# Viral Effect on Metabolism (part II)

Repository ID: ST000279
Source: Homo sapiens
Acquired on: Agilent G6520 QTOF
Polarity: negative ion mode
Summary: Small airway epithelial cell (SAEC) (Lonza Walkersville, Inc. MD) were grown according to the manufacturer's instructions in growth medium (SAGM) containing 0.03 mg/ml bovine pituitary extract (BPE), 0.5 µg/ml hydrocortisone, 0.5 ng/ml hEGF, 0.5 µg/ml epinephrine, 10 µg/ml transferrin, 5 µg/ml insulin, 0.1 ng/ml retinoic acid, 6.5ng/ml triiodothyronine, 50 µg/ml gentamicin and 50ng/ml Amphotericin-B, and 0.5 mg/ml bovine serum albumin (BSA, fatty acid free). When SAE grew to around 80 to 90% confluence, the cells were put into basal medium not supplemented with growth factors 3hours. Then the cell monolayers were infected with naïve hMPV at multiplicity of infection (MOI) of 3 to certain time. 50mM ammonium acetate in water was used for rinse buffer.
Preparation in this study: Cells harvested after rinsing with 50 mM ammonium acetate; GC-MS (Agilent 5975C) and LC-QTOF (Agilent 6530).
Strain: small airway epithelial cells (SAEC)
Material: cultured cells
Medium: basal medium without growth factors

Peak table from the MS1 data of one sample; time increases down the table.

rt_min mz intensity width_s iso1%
18.92 375.179 1.2e3 134 -
18.92 176.980 1.0e3 40 -
18.94 463.289 1.7e3 72 -
18.94 176.930 1.1e3 35 -
18.95 115.076 1.2e3 30 -
18.95 325.018 1.0e3 12 -
18.97 205.053 1.2e3 31 -
18.99 624.406 1.2e3 174 -
18.99 275.105 1.1e3 74 -
19.00 291.211 1.1e3 6 -
19.02 435.285 3.1e3 297 -
19.02 477.326 1.2e3 23 -
19.02 474.283 1.0e3 25 -
19.04 247.051 2.7e3 8 15
19.04 156.947 2.2e3 57 -
19.04 186.983 1.3e3 14 -
19.04 347.213 1.0e3 24 -
19.05 359.198 1.0e3 11 -
19.05 188.933 1.0e3 15 -
19.09 194.939 2.9e3 127 -
19.09 210.916 2.3e3 105 -
19.09 423.275 1.6e3 64 -
19.09 609.349 1.4e3 23 -
19.09 583.350 1.1e3 10 -
19.12 233.924 1.4e3 27 -
19.14 408.281 3.6e3 407 -
19.15 253.071 1.2e3 19 -
19.15 605.996 1.0e3 62 -
19.17 297.203 1.3e3 38 -
19.17 419.271 1.1e3 55 -
19.17 310.901 1.1e3 11 -
19.20 432.265 1.5e3 131 -
19.20 399.010 1.3e3 9 -
19.22 307.077 1.1e3 24 -
19.22 238.034 1.1e3 12 -
19.22 359.201 1.0e3 70 -
19.24 172.062 2.9e3 10 -
19.24 284.041 1.5e3 9 -
19.24 263.037 1.4e3 28 -
19.24 663.112 1.1e3 8 -
19.24 254.016 9.9e2 16 -
19.25 368.998 3.6e3 11 -
19.25 380.002 3.5e3 11 -
19.25 364.025 2.4e3 10 -
19.25 196.062 2.3e3 9 -
19.27 128.035 1.3e3 11 -
19.27 395.974 1.2e3 11 -
19.27 254.011 1.2e3 6 -
19.27 286.910 1.0e3 23 -
19.30 175.163 1.2e3 8 -
19.34 376.944 3.5e3 12 -
19.34 409.278 1.2e3 205 -
19.34 123.035 1.1e3 26 -
19.34 304.169 1.0e3 32 -
19.35 341.003 1.0e3 11 -
19.37 241.012 2.5e3 14 -
19.39 297.200 1.0e3 18 -
19.39 271.018 1.0e3 10 -
19.40 489.276 1.7e3 29 -
19.44 276.222 1.9e3 136 -
19.44 487.277 1.3e3 29 -
19.45 477.330 1.1e3 30 -
19.45 253.068 9.9e2 15 -
19.47 198.956 1.2e3 66 -
19.47 196.992 1.2e3 17 -
19.49 132.996 1.2e3 62 -
19.49 375.178 1.2e3 38 -
19.49 404.057 1.0e3 11 -
19.50 450.314 2.0e3 309 38
19.50 479.971 1.9e3 11 -
19.50 583.342 1.1e3 37 -
19.52 808.117 3.4e3 11 35
19.52 463.996 3.3e3 12 20
19.52 609.352 1.4e3 63 -
19.54 403.555 2.4e3 14 -
19.55 310.902 1.1e3 28 -
19.57 489.271 1.8e3 10 -
19.57 325.020 1.3e3 53 -
19.57 487.284 1.2e3 19 -
19.57 565.322 1.0e3 120 -
19.59 365.234 1.6e3 34 -
19.59 448.273 1.0e3 16 -
19.60 249.023 2.7e3 68 -
19.60 174.059 1.9e3 71 -
19.62 194.939 3.1e3 56 -
19.62 220.888 1.6e3 31 -
19.62 255.028 1.1e3 12 -
19.64 210.915 2.5e3 22 -
19.65 214.912 1.1e3 55 -
19.67 402.009 1.7e3 11 -
19.67 186.982 1.2e3 22 -
19.67 263.036 1.2e3 29 -
19.67 347.211 1.1e3 69 -
19.69 318.261 2.1e3 284 -
19.70 519.932 1.5e3 13 -
19.70 188.939 1.2e3 38 -
19.70 271.027 1.0e3 12 -
19.72 253.070 1.2e3 33 -
19.72 480.979 1.1e3 11 -
19.72 583.349 1.1e3 10 -
